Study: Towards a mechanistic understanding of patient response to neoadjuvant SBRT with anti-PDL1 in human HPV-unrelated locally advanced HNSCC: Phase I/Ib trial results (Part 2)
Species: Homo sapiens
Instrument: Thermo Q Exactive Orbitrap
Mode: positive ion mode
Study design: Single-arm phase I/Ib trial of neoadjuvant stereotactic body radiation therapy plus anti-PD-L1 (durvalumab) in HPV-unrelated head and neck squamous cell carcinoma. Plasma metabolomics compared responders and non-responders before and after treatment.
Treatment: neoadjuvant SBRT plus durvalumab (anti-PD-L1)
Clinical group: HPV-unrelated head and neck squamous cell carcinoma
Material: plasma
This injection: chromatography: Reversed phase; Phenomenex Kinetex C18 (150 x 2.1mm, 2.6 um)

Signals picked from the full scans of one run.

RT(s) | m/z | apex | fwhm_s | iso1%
37 | 177.996 | 2.0e5 | 2 | -
37 | 278.893 | 1.6e5 | 3 | -
37 | 524.996 | 1.2e5 | 1 | -
37 | 261.960 | 3.3e5 | 2 | -
37 | 706.803 | 3.0e5 | 1 | -
37 | 456.844 | 3.0e5 | 2 | -
37 | 592.818 | 2.7e5 | 2 | -
37 | 544.893 | 2.7e5 | 2 | -
37 | 388.856 | 2.7e5 | 1 | -
37 | 292.914 | 2.7e5 | 1 | -
37 | 306.893 | 2.5e5 | 2 | -
37 | 524.831 | 2.3e5 | 1 | -
37 | 728.793 | 1.7e5 | 1 | -
37 | 647.840 | 1.6e5 | 1 | -
37 | 639.854 | 1.6e5 | 1 | -
37 | 680.868 | 1.5e5 | 1 | -
38 | 900.807 | 3.4e5 | 1 | -
38 | 155.079 | 2.7e5 | 2 | -
38 | 660.806 | 2.0e5 | 1 | -
38 | 207.050 | 3.6e5 | 2 | -
38 | 642.862 | 2.7e5 | 1 | -
38 | 270.977 | 2.7e5 | 2 | -
38 | 313.035 | 2.5e5 | 2 | -
38 | 201.088 | 2.4e5 | 3 | -
38 | 343.025 | 2.2e5 | 2 | -
38 | 317.115 | 1.6e5 | 3 | -
38 | 193.035 | 1.4e5 | 1 | -
38 | 205.154 | 1.3e5 | 2 | -
38 | 150.977 | 1.1e5 | 1 | -
38 | 129.052 | 1.1e5 | 2 | -
38 | 818.773 | 3.4e5 | 1 | -
38 | 342.860 | 3.1e5 | 1 | -
38 | 886.760 | 3.0e5 | 1 | -
38 | 276.871 | 3.0e5 | 1 | -
38 | 192.910 | 2.6e5 | 1 | -
38 | 328.884 | 2.6e5 | 1 | -
38 | 263.013 | 2.5e5 | 2 | -
38 | 216.014 | 2.0e5 | 2 | -
38 | 336.015 | 1.8e5 | 2 | -
38 | 105.042 | 1.8e5 | 2 | -
38 | 872.786 | 1.4e5 | 1 | -
38 | 306.976 | 1.3e5 | 2 | -
38 | 286.951 | 1.3e5 | 2 | -
38 | 284.994 | 1.3e5 | 3 | -
38 | 255.120 | 1.1e5 | 2 | -
38 | 645.835 | 9.6e4 | 2 | -
39 | 188.176 | 1.7e5 | 2 | -
39 | 192.074 | 1.6e5 | 1 | -
39 | 213.074 | 1.5e5 | 1 | -
39 | 84.911 | 7.4e4 | 1 | -
39 | 116.891 | 2.3e5 | 2 | -
39 | 100.917 | 1.9e5 | 1 | -
39 | 165.988 | 1.6e5 | 1 | -
39 | 228.813 | 3.0e5 | 1 | -
39 | 250.996 | 3.0e5 | 1 | -
39 | 236.040 | 3.0e5 | 1 | -
39 | 155.043 | 3.0e5 | 2 | -
39 | 222.888 | 2.8e5 | 1 | -
39 | 192.024 | 2.6e5 | 1 | -
39 | 185.960 | 2.5e5 | 1 | -
39 | 189.134 | 2.5e5 | 2 | -
39 | 266.970 | 2.4e5 | 1 | -
39 | 101.071 | 2.2e5 | 2 | -
39 | 238.862 | 2.1e5 | 1 | -
39 | 192.999 | 1.9e5 | 2 | -
39 | 298.052 | 1.4e5 | 3 | -
39 | 178.009 | 9.0e4 | 1 | -
40 | 180.087 | 1.7e5 | 3 | -
40 | 517.124 | 3.5e5 | 1 | -
40 | 390.991 | 3.4e5 | 1 | -
40 | 355.032 | 3.4e5 | 3 | -
40 | 138.052 | 3.0e5 | 1 | -
40 | 381.025 | 1.9e5 | 3 | -
40 | 483.131 | 1.4e5 | 3 | -
41 | 187.057 | 3.6e5 | 2 | -
41 | 117.067 | 3.4e5 | 1 | -
41 | 271.089 | 2.9e5 | 3 | -
41 | 965.206 | 2.8e5 | 2 | -
41 | 661.099 | 2.7e5 | 1 | -
41 | 141.066 | 2.3e5 | 2 | -
41 | 124.036 | 2.2e5 | 4 | -
41 | 179.048 | 2.0e5 | 1 | -
41 | 749.111 | 1.8e5 | 3 | -
41 | 190.118 | 1.8e5 | 2 | -
41 | 255.037 | 1.7e5 | 2 | -
41 | 211.069 | 1.4e5 | 6 | -
41 | 705.064 | 9.8e4 | 3 | -
41 | 124.034 | 7.8e4 | 3 | -
41 | 103.054 | 3.5e5 | 1 | -
41 | 210.061 | 3.3e5 | 2 | -
41 | 119.083 | 3.3e5 | 3 | -
41 | 119.016 | 3.3e5 | 2 | -
41 | 173.092 | 3.1e5 | 2 | -
41 | 354.011 | 3.0e5 | 1 | -
41 | 157.097 | 3.0e5 | 2 | -
41 | 191.017 | 3.0e5 | 2 | -
41 | 252.971 | 3.0e5 | 2 | -
41 | 85.028 | 3.0e5 | 3 | -
41 | 134.027 | 2.9e5 | 1 | -
41 | 192.159 | 2.8e5 | 1 | -
